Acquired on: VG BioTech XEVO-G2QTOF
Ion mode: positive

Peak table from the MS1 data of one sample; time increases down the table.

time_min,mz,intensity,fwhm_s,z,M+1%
5.85,397.215,3.6e2,2,-,-
5.85,1136.466,3.4e2,2,-,-
5.85,937.505,7.0e2,1,-,-
5.85,95.085,4.1e2,5,-,-
5.85,363.130,3.3e2,1,-,-
5.85,1074.504,7.6e2,3,-,-
5.85,974.545,4.5e2,1,-,-
5.86,623.200,7.6e2,1,-,-
5.86,937.520,5.8e2,3,-,-
5.86,302.182,4.0e2,1,-,-
5.86,514.318,3.6e2,2,-,-
5.86,1160.467,3.5e2,1,1,74
5.86,1075.527,3.3e2,1,-,-
5.86,453.248,2.9e2,2,-,-
5.86,551.218,6.8e2,3,-,-
5.86,736.307,5.5e2,4,1,47
5.86,965.376,4.4e2,0,-,-
5.86,1462.580,3.6e2,3,1,57
5.86,605.190,3.3e2,1,-,-
5.86,1405.097,3.2e2,3,-,-
5.86,416.238,3.2e2,1,-,-
5.86,1093.521,3.4e2,2,-,-
5.86,991.541,3.2e2,1,-,-
5.86,1414.099,3.1e2,2,-,-
5.86,514.205,2.9e2,1,-,-
5.86,471.265,6.3e2,3,-,-
5.86,1154.449,5.2e2,1,1,47
5.86,1174.482,3.9e2,2,-,-
5.86,397.223,3.5e2,1,-,-
5.87,1173.439,3.9e2,1,-,-
5.87,983.395,3.8e2,1,-,-
5.87,435.251,3.6e2,1,-,-
5.87,1136.436,3.2e2,1,-,-
5.87,624.192,3.1e2,1,-,-
5.87,1153.430,7.3e2,2,-,-
5.87,551.231,5.0e2,1,-,-
5.87,124.083,7.4e2,3,-,-
5.87,284.171,4.1e2,2,-,-
5.87,1404.609,3.4e2,1,-,-
5.87,1120.987,3.3e2,1,-,-
5.87,999.469,3.0e2,1,-,-
5.87,107.085,7.2e2,6,1,13
5.87,1092.524,6.7e2,1,-,-
5.87,1115.446,5.7e2,1,-,-
5.87,1160.967,4.7e2,2,-,-
5.87,955.504,4.4e2,1,-,-
5.87,383.140,3.6e2,1,-,-
5.87,991.558,3.1e2,2,-,-
5.87,266.160,2.9e2,1,-,-
5.87,434.234,4.4e2,1,-,-
5.87,956.523,3.5e2,1,-,-
5.87,1075.506,3.1e2,3,-,-
5.87,1412.570,3.0e2,1,-,-
5.88,452.244,6.7e2,1,-,-
5.88,382.148,5.0e2,1,-,-
5.88,603.265,4.1e2,4,-,-
5.88,453.264,4.0e2,1,-,-
5.88,919.502,3.6e2,1,-,-
5.88,1136.446,3.9e2,0,1,37
5.88,1413.103,3.3e2,4,1,43
5.88,533.224,3.1e2,1,-,-
5.88,533.197,4.1e2,1,-,-
5.88,1170.964,3.8e2,2,-,-
5.88,1169.947,4.2e2,1,-,-
5.89,1037.481,7.7e2,1,-,-
5.89,171.091,6.2e2,4,-,-
5.89,735.317,5.8e2,1,-,-
5.89,109.065,3.8e2,3,-,-
5.89,991.527,3.2e2,1,-,-
5.89,449.228,4.2e2,1,-,-
5.89,158.959,3.0e2,1,-,-
5.89,1074.495,6.9e2,1,1,23
5.89,471.273,5.4e2,2,-,-
5.89,171.089,4.9e2,1,-,-
5.89,453.253,3.3e2,1,-,-
5.89,1036.463,6.6e2,1,-,-
5.89,1055.472,6.1e2,2,-,-
5.89,1092.544,3.2e2,1,-,-
5.89,1135.481,2.9e2,1,-,-
5.89,1169.961,5.8e2,1,-,-
5.89,605.178,3.2e2,3,-,-
5.90,434.240,5.4e2,2,-,-
5.90,1160.951,2.9e2,1,1,66
5.90,1073.479,6.7e2,1,-,-
5.90,602.250,4.6e2,1,-,-
5.90,973.541,4.7e2,1,-,-
5.91,551.231,3.0e2,1,-,-
5.91,1037.462,3.9e2,1,-,-
5.91,471.266,3.6e2,1,-,-
5.91,433.245,4.7e2,1,-,-
5.92,1152.479,7.0e2,1,-,-
5.92,1055.485,6.5e2,1,-,-
5.92,1036.462,5.5e2,1,-,-
5.92,1153.448,4.4e2,1,-,-
5.92,488.265,3.5e2,1,-,-
5.92,265.161,3.9e2,1,-,-
5.93,532.205,5.7e2,1,-,-
5.93,1091.534,4.4e2,1,-,-
5.93,532.217,5.2e2,1,-,-
5.93,126.099,4.8e2,2,-,-
5.93,1134.458,3.9e2,1,-,-
5.93,735.309,3.6e2,1,-,-
5.93,415.234,3.1e2,1,1,39
5.93,1151.481,3.1e2,1,-,-
5.93,124.084,4.4e2,1,-,-
5.94,513.195,3.3e2,1,-,-
5.94,1054.502,5.6e2,1,-,-
5.94,1090.525,7.8e2,1,-,-
5.95,602.263,6.2e2,1,1,35
5.95,1089.534,4.0e2,1,-,-
5.95,1053.497,3.3e2,1,-,-
5.96,163.038,3.1e2,2,-,-
5.96,469.252,5.6e2,1,-,-
5.97,602.288,4.7e2,1,-,-
5.97,549.221,5.1e2,1,-,-
5.98,110.020,4.1e2,2,-,-
5.98,123.076,3.6e2,1,-,-
5.99,569.222,3.6e2,2,1,43
5.99,153.124,3.2e2,1,-,-
5.99,549.226,3.3e2,1,-,-
6.00,128.950,3.9e2,1,-,-
6.01,600.307,4.6e2,1,-,-
6.02,449.238,3.0e2,1,-,-
6.02,381.136,7.6e2,2,-,-
6.02,1005.517,7.9e2,2,-,-
6.02,139.989,3.5e2,1,-,-
6.03,541.219,5.9e2,2,-,-
6.03,1005.533,3.7e2,2,-,-
6.03,449.231,4.6e2,1,-,-
6.03,546.309,3.7e2,3,-,-
6.03,1006.527,4.5e2,3,-,-
6.04,486.257,8.0e2,2,-,-
6.04,158.002,2.9e2,2,-,-
6.04,549.324,3.1e2,2,-,-
6.04,151.112,4.2e2,2,-,-
6.04,568.222,3.0e2,1,-,-
6.05,133.100,3.4e2,2,-,-
6.05,193.123,5.7e2,3,-,-
6.05,533.222,3.4e2,2,-,-
6.05,486.267,2.9e2,1,-,-
6.06,151.109,4.2e2,1,-,-
6.06,381.143,3.5e2,1,1,31
6.06,153.128,3.2e2,4,-,-
6.07,548.327,3.1e2,1,-,-
6.08,169.977,3.7e2,1,-,-
6.08,130.965,4.2e2,2,-,-
6.09,186.955,3.6e2,1,-,-
6.09,567.234,4.2e2,2,-,-
6.12,169.976,3.4e2,2,-,-
6.12,184.986,3.2e2,3,-,-
6.12,504.296,4.1e2,1,1,28
6.12,169.979,3.5e2,1,-,-
6.13,469.254,3.8e2,1,-,-
6.14,153.127,3.1e2,1,-,-
6.14,110.020,4.5e2,1,-,-
6.14,532.327,5.5e2,1,-,-
6.14,469.260,5.8e2,1,-,-
6.15,169.976,3.8e2,1,-,-
6.15,128.951,3.1e2,2,-,-
6.16,551.223,4.4e2,1,-,-
6.17,570.245,4.4e2,1,-,-
6.17,283.170,3.6e2,1,-,-
6.17,425.299,3.1e2,1,-,-
6.17,186.958,2.9e2,1,-,-
6.17,505.222,2.9e2,1,-,-
6.17,552.230,3.8e2,1,-,-
6.18,568.232,6.5e2,2,-,-
6.18,425.309,2.9e2,1,-,-
6.19,604.289,3.0e2,1,-,-
6.19,397.128,3.8e2,1,-,-
6.20,533.211,3.2e2,2,1,42
6.21,535.239,3.3e2,2,1,43
6.21,153.127,3.4e2,1,-,-
6.21,568.225,3.2e2,1,-,-
6.22,569.250,4.7e2,1,-,-
6.22,169.980,2.9e2,1,-,-
6.22,453.262,3.2e2,1,1,31
6.23,535.231,3.2e2,1,-,-
6.23,485.248,4.1e2,3,-,-
6.24,453.265,5.8e2,2,-,-
6.24,515.205,3.0e2,2,-,-
6.24,435.252,7.2e2,3,1,38
6.26,533.210,4.1e2,2,1,24
6.26,1137.455,3.5e2,2,-,-
6.26,607.194,3.3e2,2,-,-
6.27,586.259,3.3e2,2,-,-
6.28,130.966,3.3e2,3,-,-
6.28,186.955,3.1e2,1,-,-
6.28,169.975,4.4e2,1,-,-
6.29,551.246,3.8e2,1,-,-
6.29,128.951,3.7e2,1,-,-
6.30,153.127,3.9e2,1,-,-
6.30,600.297,4.8e2,2,-,-
6.30,139.987,3.5e2,2,-,-
6.30,505.190,3.6e2,1,-,-
6.31,549.219,4.5e2,1,-,-
6.31,551.238,2.9e2,1,-,-
6.31,295.226,3.1e2,1,-,-
6.31,169.977,3.1e2,5,-,-
6.32,549.210,3.6e2,2,-,-
6.32,600.297,3.5e2,1,-,-
6.34,158.003,3.0e2,1,-,-
6.34,184.986,3.4e2,2,-,-
6.34,130.965,3.1e2,2,-,-
6.34,285.185,4.7e2,3,-,-
6.35,471.275,3.6e2,2,-,-
6.35,139.990,3.2e2,1,-,-
6.36,153.126,3.4e2,1,-,-
6.36,453.261,4.1e2,3,-,-
6.36,295.225,3.2e2,2,-,-
6.36,453.266,4.2e2,1,-,-
6.36,285.190,3.1e2,1,-,-
6.36,534.337,2.9e2,1,-,-
6.37,613.303,2.9e2,3,-,-
6.38,451.249,7.1e2,1,-,-
6.38,452.258,3.0e2,1,-,-
6.38,451.245,7.3e2,0,-,-
6.38,433.236,3.2e2,1,-,-
6.39,504.295,3.3e2,1,-,-
6.39,283.169,6.9e2,3,-,-
6.39,469.263,4.9e2,1,1,40
6.40,515.207,4.2e2,1,-,-
6.40,128.950,3.1e2,2,-,-
6.40,433.240,5.5e2,1,1,43
6.41,451.251,5.6e2,1,-,-
6.41,504.305,3.1e2,1,-,-
6.42,515.212,7.1e2,2,-,-
6.42,169.976,3.8e2,4,-,-
6.44,184.986,3.9e2,2,-,-
6.44,158.003,2.9e2,1,-,-
6.44,169.978,3.3e2,1,-,-
6.45,130.965,3.6e2,2,-,-
6.45,515.218,2.9e2,1,-,-
6.47,111.520,3.1e2,0,-,-
6.47,130.968,2.9e2,1,-,-
6.47,128.948,3.2e2,1,-,-
6.48,90.506,3.5e2,2,-,-
6.48,184.983,3.0e2,2,-,-
6.49,171.104,7.6e2,1,-,-
6.50,453.260,5.9e2,1,-,-
6.51,534.352,3.7e2,1,-,-
6.51,436.261,6.3e2,2,-,-
6.51,455.278,3.6e2,2,-,-
6.51,436.256,6.6e2,2,-,-
6.51,534.344,4.7e2,2,-,-
6.51,267.175,8.0e2,3,-,-
6.51,417.243,3.6e2,2,-,-
6.51,472.276,3.7e2,2,-,-
6.51,527.244,3.1e2,3,-,-
6.52,454.262,3.9e2,1,-,-
6.52,110.017,2.9e2,1,-,-
6.52,293.186,6.8e2,1,-,-
6.52,436.246,3.0e2,1,-,-
6.53,516.328,3.3e2,1,-,-
6.53,169.976,3.7e2,1,-,-
6.53,130.967,3.2e2,6,-,-
6.53,293.191,5.2e2,1,-,-
6.54,153.128,3.6e2,1,-,-
6.54,516.337,3.7e2,1,-,-
6.54,488.309,6.9e2,1,-,-
6.54,454.268,4.7e2,1,-,-
6.55,488.290,2.9e2,2,-,-
6.56,471.274,6.1e2,1,-,-
6.56,488.302,5.2e2,2,-,-
6.56,110.020,4.6e2,3,-,-
6.56,184.987,3.2e2,2,-,-
6.56,516.328,3.7e2,1,1,34
6.56,169.978,3.3e2,3,-,-
6.56,509.232,3.2e2,1,-,-
6.58,453.262,6.1e2,1,-,-
6.59,111.521,3.1e2,2,-,-
6.63,139.988,3.0e2,1,-,-
6.64,453.268,3.0e2,1,-,-
6.65,186.955,3.0e2,2,-,-
6.65,533.222,6.7e2,3,1,40
6.65,551.233,6.0e2,1,1,43
6.65,169.977,3.3e2,4,-,-
6.65,163.039,3.2e2,1,-,-
6.66,551.225,6.9e2,1,-,-
6.66,551.241,5.9e2,2,-,-
6.66,183.138,3.1e2,1,-,-
6.66,453.262,4.8e2,2,-,-
6.68,169.085,5.0e2,4,-,-
6.69,533.217,3.4e2,1,-,-
6.69,169.087,4.2e2,1,-,-
6.69,766.399,3.1e2,1,-,-
6.70,689.357,7.1e2,2,-,-
6.71,169.085,4.8e2,1,-,-
6.71,749.384,5.0e2,2,-,-
6.71,111.520,3.3e2,1,-,-
6.72,90.506,3.0e2,1,-,-
6.72,749.365,3.1e2,1,-,-
6.72,149.929,2.9e2,1,-,-
6.73,689.344,4.1e2,1,-,-
6.73,424.299,3.0e2,1,-,-
6.74,184.987,3.5e2,3,-,-
6.78,265.160,3.1e2,4,-,-
6.78,139.986,3.8e2,2,-,-
6.79,449.228,5.9e2,1,-,-
6.79,283.170,7.1e2,3,-,-
6.79,469.256,6.0e2,3,-,-
6.80,449.233,6.6e2,1,1,38
6.80,469.260,7.1e2,1,-,-
6.80,267.179,4.6e2,1,-,-
6.80,110.019,3.7e2,2,-,-
6.81,269.190,3.4e2,2,-,-
6.81,283.171,3.3e2,1,-,-
6.82,184.986,3.8e2,5,-,-
6.82,111.522,3.9e2,1,-,-
6.82,534.343,3.1e2,1,-,-
6.82,295.225,3.5e2,1,-,-
6.83,228.196,4.6e2,1,-,-
6.83,90.506,3.6e2,1,-,-
6.83,435.256,2.9e2,1,-,-
6.83,269.193,3.9e2,2,-,-
6.83,437.271,6.3e2,3,-,-
6.83,269.190,4.8e2,1,-,-
6.83,139.988,3.2e2,3,-,-
6.83,532.320,4.2e2,1,-,-
6.83,295.230,3.1e2,1,-,-
6.84,267.175,6.8e2,2,-,-
6.84,488.304,3.1e2,0,-,-
6.84,130.967,3.0e2,1,-,-
6.85,437.263,3.4e2,1,-,-
6.85,435.247,3.4e2,1,1,31
6.85,425.301,4.4e2,1,-,-
6.85,283.624,3.7e2,1,-,-
6.85,228.192,4.4e2,1,-,-
6.85,527.233,5.2e2,1,-,-
6.85,530.311,5.1e2,2,-,-
6.85,158.964,5.0e2,1,-,-
6.86,267.172,5.5e2,1,-,-
6.86,955.508,4.3e2,1,-,-
6.86,169.977,3.6e2,4,-,-
6.86,267.174,4.1e2,1,-,-
6.86,425.307,5.6e2,1,1,40
6.86,757.348,3.1e2,1,-,-
6.86,507.223,2.9e2,1,2,44
6.87,274.619,7.0e2,5,-,-
6.87,281.155,5.0e2,1,-,-
6.87,497.222,4.3e2,1,-,-
6.87,453.251,3.0e2,1,-,-
6.87,996.522,4.2e2,1,1,60
6.87,993.027,3.3e2,1,-,-
6.87,515.740,4.5e2,1,-,-
6.87,939.522,3.4e2,1,-,-
6.87,275.121,2.9e2,1,-,-
6.87,1018.583,7.1e2,2,-,-
6.87,285.107,5.5e2,2,-,-
6.87,749.382,4.2e2,1,-,-
6.87,435.241,4.0e2,1,-,-
6.87,1000.481,3.2e2,1,-,-
6.87,472.263,3.1e2,1,-,-
6.88,497.216,6.1e2,3,-,-
6.88,107.085,4.3e2,4,-,-
6.88,1245.618,3.9e2,1,1,47
6.88,305.115,5.5e2,1,-,-
6.88,509.248,4.1e2,1,-,-
6.88,1004.000,3.8e2,1,-,-
6.88,991.561,3.8e2,1,-,-
6.88,527.223,3.6e2,1,-,-
6.88,749.860,3.1e2,1,-,-
6.88,749.876,7.0e2,3,2,54
6.88,516.728,6.1e2,1,2,45
6.88,228.195,6.0e2,2,-,-
6.88,453.257,4.8e2,1,-,-
6.88,1019.613,4.1e2,1,-,-
6.88,303.119,3.4e2,2,-,-
6.88,1477.830,3.3e2,0,-,-
6.88,281.151,5.7e2,1,-,-
6.88,263.147,4.7e2,1,-,-
6.88,397.215,4.6e2,1,-,-
6.88,996.544,3.5e2,1,-,-
6.88,247.149,8.1e2,3,-,-
6.88,304.620,4.8e2,3,-,-
6.88,993.496,3.7e2,2,-,-
6.88,472.272,3.6e2,0,-,-
6.88,1246.118,3.2e2,1,-,-
6.89,993.006,7.7e2,1,-,-
6.89,151.075,4.5e2,1,-,-
6.89,518.316,3.2e2,1,-,-
6.89,530.312,6.9e2,2,-,-
6.89,1000.493,6.5e2,2,2,89
6.89,1245.632,3.7e2,1,-,-
6.89,498.717,2.9e2,2,-,-
6.89,1244.611,2.9e2,1,-,-
6.89,124.084,5.2e2,3,-,-
6.89,990.536,4.0e2,2,-,-
6.89,239.144,3.6e2,3,-,-
6.89,1476.809,3.4e2,3,-,-
6.89,496.219,3.5e2,2,2,54
6.89,498.254,3.1e2,2,-,-
6.89,938.537,5.2e2,1,-,-
6.89,991.579,3.4e2,1,-,-
6.89,507.236,3.4e2,1,-,-
6.89,741.887,3.4e2,2,-,-
6.90,990.556,6.2e2,4,-,-
6.90,274.625,4.6e2,0,-,-
6.90,506.727,4.6e2,1,-,-
6.90,518.308,4.0e2,2,-,-
